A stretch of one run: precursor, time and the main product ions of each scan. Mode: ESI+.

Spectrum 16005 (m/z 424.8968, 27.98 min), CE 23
51.9974 782
175.8420 999
176.8241 881
405.3153 973

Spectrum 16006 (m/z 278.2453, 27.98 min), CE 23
58.1300 305
59.5294 280
70.5318 303
74.6831 283
87.8462 306
160.3716 297
188.6715 284
198.8169 303
204.8404 285
230.5590 285
263.5816 316
278.2451 999

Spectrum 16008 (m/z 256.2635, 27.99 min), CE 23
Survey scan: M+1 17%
256.2632 999

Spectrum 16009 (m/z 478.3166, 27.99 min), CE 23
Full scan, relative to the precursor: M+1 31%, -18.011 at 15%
63.0704 830
64.9252 911
92.8733 818
114.0955 936
152.0500 808
175.7967 951
241.1032 796
277.1689 879
408.8391 950
425.2700 999

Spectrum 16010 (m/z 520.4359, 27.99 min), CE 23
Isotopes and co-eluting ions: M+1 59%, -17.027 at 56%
61.0342 851
66.0228 934
445.0453 999

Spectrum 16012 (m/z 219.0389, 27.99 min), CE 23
49.0566 112
139.0425 117
141.8248 117
219.0385 999

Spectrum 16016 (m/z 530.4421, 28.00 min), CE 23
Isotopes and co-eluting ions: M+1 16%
223.0705 939
228.0305 894
267.1686 999
307.6722 867
352.8271 914
444.8633 960

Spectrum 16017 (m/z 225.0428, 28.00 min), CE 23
63.9873 234
83.0580 220
96.8834 223
97.0141 262
98.0260 208
107.9353 251
135.1160 209
187.0094 224
225.0429 999

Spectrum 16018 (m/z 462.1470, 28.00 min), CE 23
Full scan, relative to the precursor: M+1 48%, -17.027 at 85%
59.0318 702
59.9026 700
72.0007 676
92.8640 718
132.9719 774
201.8191 857
221.9444 999
283.1676 833
301.0343 776
305.8012 754
309.3083 813

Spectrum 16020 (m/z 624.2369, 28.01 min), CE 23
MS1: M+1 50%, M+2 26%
102.9291 773
158.0830 809
295.1031 999
570.0722 968

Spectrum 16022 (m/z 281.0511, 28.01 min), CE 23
64.9696 436
67.8918 457
150.0103 568
166.9472 502
202.0890 999
257.2998 514
281.0536 889

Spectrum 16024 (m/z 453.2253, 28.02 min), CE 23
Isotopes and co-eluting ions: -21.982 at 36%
126.8573 213
304.0368 223
408.0558 208
415.2791 188
453.2255 999

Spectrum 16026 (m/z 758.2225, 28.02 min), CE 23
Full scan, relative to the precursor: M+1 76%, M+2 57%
88.9783 51
149.0450 88
167.0556 55
184.0732 48
221.0849 120
225.0432 76
239.0948 202
281.0510 341
295.1039 85
299.0617 999
299.0819 61
318.2948 41
341.0167 84
355.0699 346
357.4048 41
359.0287 372
369.1238 49
415.0369 353
429.0893 489
475.0038 43
503.1071 477
758.2198 55

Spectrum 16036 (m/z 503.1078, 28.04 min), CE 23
74.9602 246
97.8526 282
149.0444 360
167.0555 371
281.0511 513
281.7493 276
299.0618 999
415.0369 921

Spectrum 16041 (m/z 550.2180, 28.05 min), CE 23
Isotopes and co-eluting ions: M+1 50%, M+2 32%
117.9123 847
166.8362 867
188.9324 833
242.0924 822
471.0533 999
521.1654 905

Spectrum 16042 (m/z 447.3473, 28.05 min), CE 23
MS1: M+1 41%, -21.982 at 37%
208.8643 489
274.0654 495
283.0877 503
411.0141 488
429.1449 999

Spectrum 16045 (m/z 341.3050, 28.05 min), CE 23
74.9325 353
153.8796 339
173.0961 847
182.0637 324
184.8661 338
229.8768 364
265.3207 386
341.3053 999

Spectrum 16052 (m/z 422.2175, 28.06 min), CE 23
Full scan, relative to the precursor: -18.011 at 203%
59.9426 892
87.0637 763
92.8588 798
186.9258 999
230.2414 967

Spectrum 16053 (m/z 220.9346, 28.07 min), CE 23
62.0011 186
90.9764 999
92.0752 203

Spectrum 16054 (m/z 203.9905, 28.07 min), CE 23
46.9619 125
116.1113 132
140.0346 169
175.0644 137
187.2342 134
203.9904 999

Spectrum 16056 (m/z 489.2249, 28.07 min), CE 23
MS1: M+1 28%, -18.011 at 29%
66.0901 61
121.0512 60
139.0336 61
146.1936 54
407.0943 67
418.9962 64
489.2246 999

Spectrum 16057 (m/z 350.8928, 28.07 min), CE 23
90.9766 999
119.1331 406
122.0945 470
194.0696 433
282.9049 678
328.8707 463

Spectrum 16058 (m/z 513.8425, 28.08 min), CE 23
74.1282 904
86.9330 873
93.8229 796
110.3704 986
128.6937 871
150.7723 898
209.7339 999
240.7458 775
313.0993 954
359.5527 905

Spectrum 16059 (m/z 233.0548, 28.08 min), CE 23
84.8756 84
85.9843 82
100.0586 90
166.1810 88
233.0543 999

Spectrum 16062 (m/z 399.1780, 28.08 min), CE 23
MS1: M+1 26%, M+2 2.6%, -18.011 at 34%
70.5415 14
72.6715 15
76.0747 18
85.6693 14
103.3443 15
105.2093 17
146.4569 16
173.7715 14
201.4564 14
306.4538 15
382.6918 14
399.1779 999

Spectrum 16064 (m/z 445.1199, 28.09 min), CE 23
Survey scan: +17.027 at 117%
105.9500 737
135.8372 746
147.8835 775
244.0126 846
247.0318 754
271.8749 772
425.5214 999

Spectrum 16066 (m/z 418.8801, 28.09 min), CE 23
56.9006 556
123.1328 527
202.0892 999
208.0059 472
283.6999 570
380.7675 548
386.8573 590

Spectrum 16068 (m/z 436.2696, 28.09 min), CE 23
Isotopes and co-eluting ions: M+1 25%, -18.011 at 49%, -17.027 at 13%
52.9737 919
72.9093 887
82.0746 886
86.9925 827
105.1113 899
108.0603 910
138.0238 809
173.0785 873
185.2218 930
201.0376 755
369.1797 999

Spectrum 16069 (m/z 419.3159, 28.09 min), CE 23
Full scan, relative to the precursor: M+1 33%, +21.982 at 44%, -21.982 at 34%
52.0965 879
52.4310 999
52.5885 811
54.6635 866
54.6889 918
60.6224 799
73.1581 910
76.2293 932
86.3535 849
90.5607 912
108.7411 921
248.7652 782
261.1136 862
288.4302 899

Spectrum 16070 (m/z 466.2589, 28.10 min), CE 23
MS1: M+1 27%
71.4602 801
71.7973 817
74.8787 965
81.7880 823
116.5250 928
119.1175 759
120.7625 836
181.2935 950
338.0911 999

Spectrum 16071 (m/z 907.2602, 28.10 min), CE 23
107.9671 755
155.8078 526
162.8808 563
202.0658 922
242.2506 593
286.1935 530
289.8207 567
355.0711 999
361.8679 580
378.4586 557
408.1288 641
429.0876 701
431.0904 623
500.8924 559
553.3335 547

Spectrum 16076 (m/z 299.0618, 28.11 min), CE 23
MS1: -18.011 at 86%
142.0164 924
225.1264 999
274.8238 764

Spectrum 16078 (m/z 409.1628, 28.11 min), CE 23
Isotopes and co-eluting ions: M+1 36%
202.2047 216
240.1325 226
257.9114 259
322.1957 219
409.1623 999

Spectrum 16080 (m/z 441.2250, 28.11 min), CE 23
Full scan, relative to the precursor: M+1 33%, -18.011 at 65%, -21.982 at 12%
53.9830 34
202.0891 75
212.7903 42
216.8559 39
307.0209 39
390.0636 41
404.0118 37
437.2721 40
441.2247 999

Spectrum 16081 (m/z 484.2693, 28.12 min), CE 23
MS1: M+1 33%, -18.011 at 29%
52.9776 689
112.9065 790
214.8995 999
237.9474 790
275.8422 795
278.7191 792
304.0885 768

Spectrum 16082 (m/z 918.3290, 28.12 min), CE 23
202.0889 999
244.7922 602
351.2170 513
548.2363 641
603.6702 521
654.5249 634
756.4550 606

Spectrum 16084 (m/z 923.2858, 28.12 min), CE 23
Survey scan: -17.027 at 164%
182.0392 124
202.0660 150
236.1945 96
305.9721 91
400.9059 118
624.6996 109
923.2861 999

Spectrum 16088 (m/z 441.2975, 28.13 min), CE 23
81.9042 178
89.0579 162
115.9011 234
135.8309 182
166.8462 186
202.0892 353
222.9072 160
274.0891 185
304.0505 182
441.2937 999

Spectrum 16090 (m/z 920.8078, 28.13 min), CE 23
202.0888 999
252.2502 523
521.1511 553
560.3555 590
585.1851 495
637.4211 615
743.0451 500

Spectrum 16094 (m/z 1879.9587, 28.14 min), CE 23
173.1998 999
208.0490 882
232.9801 847
239.2523 879
306.7476 754
314.2263 911
357.2613 978
360.8326 939
363.2241 814
1364.0696 947
1639.0062 943

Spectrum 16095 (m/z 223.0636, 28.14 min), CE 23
60.9864 147
103.1407 122
115.9967 144
126.9835 137
207.0313 187
223.0633 999

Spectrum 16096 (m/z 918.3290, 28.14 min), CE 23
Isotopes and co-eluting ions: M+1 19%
218.0258 892
425.0774 904
529.4721 821
559.2711 842
905.1198 999

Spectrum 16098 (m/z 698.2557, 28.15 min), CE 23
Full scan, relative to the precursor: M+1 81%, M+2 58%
221.0839 476
228.8501 299
239.0950 508
248.1801 283
295.1032 999
335.2793 346
340.9682 335
369.1222 445
405.3307 316
610.3170 390

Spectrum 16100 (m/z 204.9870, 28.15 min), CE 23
53.9901 86
88.9778 138
104.8708 78
204.9869 999

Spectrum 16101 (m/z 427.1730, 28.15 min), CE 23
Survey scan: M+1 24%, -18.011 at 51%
61.0356 126
189.0321 149
211.2657 123
427.1732 999

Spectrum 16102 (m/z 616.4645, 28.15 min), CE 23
129.0329 876
220.7607 901
283.8099 999
413.4610 899

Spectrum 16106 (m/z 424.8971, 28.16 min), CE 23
50.9239 999
209.9245 938

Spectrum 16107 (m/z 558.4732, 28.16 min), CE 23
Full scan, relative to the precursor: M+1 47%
73.9859 912
97.1061 985
183.9304 941
214.0700 821
375.2392 988
423.2013 999
452.5311 952

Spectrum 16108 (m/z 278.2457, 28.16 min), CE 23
66.9843 572
134.9731 489
191.2144 523
202.0890 999
206.9168 552

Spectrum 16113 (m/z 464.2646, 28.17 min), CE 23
80.9591 968
88.0024 961
113.5677 981
141.3551 901
192.5062 877
203.5340 999

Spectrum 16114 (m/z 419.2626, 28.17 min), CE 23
52.3049 975
94.3132 999
97.1976 985
204.7299 923
207.9879 953

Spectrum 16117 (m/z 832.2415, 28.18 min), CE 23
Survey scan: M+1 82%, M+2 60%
221.0839 145
239.0953 191
281.0518 138
299.0625 267
355.0696 999
359.0297 122
404.0652 86
429.0898 179
503.1061 102

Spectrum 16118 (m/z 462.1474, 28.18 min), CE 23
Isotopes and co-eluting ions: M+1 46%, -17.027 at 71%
140.0881 799
195.8462 772
252.0701 817
254.0337 999
288.2094 736

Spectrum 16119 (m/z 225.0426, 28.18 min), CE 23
143.1379 339
220.9226 320
225.0432 999

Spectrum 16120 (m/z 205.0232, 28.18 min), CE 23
53.0812 100
77.9205 102
88.9784 144
97.0158 91
104.0082 90
200.8206 93
205.0233 999

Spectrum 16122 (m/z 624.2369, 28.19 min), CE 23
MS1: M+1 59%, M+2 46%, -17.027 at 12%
71.1465 817
73.1885 894
96.1083 729
120.2531 811
126.4760 999
150.2716 759
153.5305 971
177.6927 733
200.0136 760
207.1393 717
207.6878 731

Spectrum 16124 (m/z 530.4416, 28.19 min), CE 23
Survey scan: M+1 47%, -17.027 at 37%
76.0927 841
102.9254 964
242.9857 999
338.8149 976
429.0712 889
513.1676 885

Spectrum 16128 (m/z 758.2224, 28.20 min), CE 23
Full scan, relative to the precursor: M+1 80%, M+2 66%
100.8702 39
149.0450 96
167.0552 67
182.0431 40
184.0734 75
221.0837 167
225.0430 74
239.0946 184
281.0509 252
295.1042 50
299.0616 999
313.1141 43
341.0177 68
355.0694 428
359.0281 344
415.0363 474
429.0888 665
503.1073 553
563.0752 49
710.1990 39
758.2202 60

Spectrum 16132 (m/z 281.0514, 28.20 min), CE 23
101.1264 665
129.8579 831
147.0109 763
175.0298 680
281.0507 999

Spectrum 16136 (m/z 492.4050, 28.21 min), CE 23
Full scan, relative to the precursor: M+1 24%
63.9559 780
71.0609 999
75.0253 887
149.0191 873
162.8111 819
309.1851 916
314.1612 810

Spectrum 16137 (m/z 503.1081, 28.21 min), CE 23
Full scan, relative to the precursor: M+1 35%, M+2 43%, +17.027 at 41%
111.8592 276
182.8169 264
188.9343 278
198.9461 291
211.8716 321
228.9409 258
281.0509 327
299.0616 999
344.9758 293
359.0267 319
415.0361 848

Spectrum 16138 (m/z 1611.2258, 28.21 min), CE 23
184.8331 766
511.5199 999
667.4295 827
1058.7759 833

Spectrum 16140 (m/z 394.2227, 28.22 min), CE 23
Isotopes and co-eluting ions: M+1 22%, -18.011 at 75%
52.9002 579
88.9781 773
142.9925 611
213.9219 657
218.0992 578
260.7553 618
291.1446 626
294.1538 550
318.7922 999
363.7887 763

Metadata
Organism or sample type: Homo sapiens
Instrument: Thermo Orbitrap Exploris 240
Preparation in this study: Cells washed with PBS, scraped in cold 50% methanol, lipids extracted twice with chloroform, dried, resuspended in methanol:chloroform:isopropanol 1:1:1; reverse-phase C18 UHPLC, Orbitrap Exploris 240, positive mode, full scan with dd-MS2.
Sample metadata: treatment: mock infection; time: 48 hours post infection; material: cultured fibroblast cells; strain: HFF-hTERT fibroblasts; chromatography: Reversed phase; Phenomenex Kinetex C18 (100 x 2.1mm,2.6um)
Data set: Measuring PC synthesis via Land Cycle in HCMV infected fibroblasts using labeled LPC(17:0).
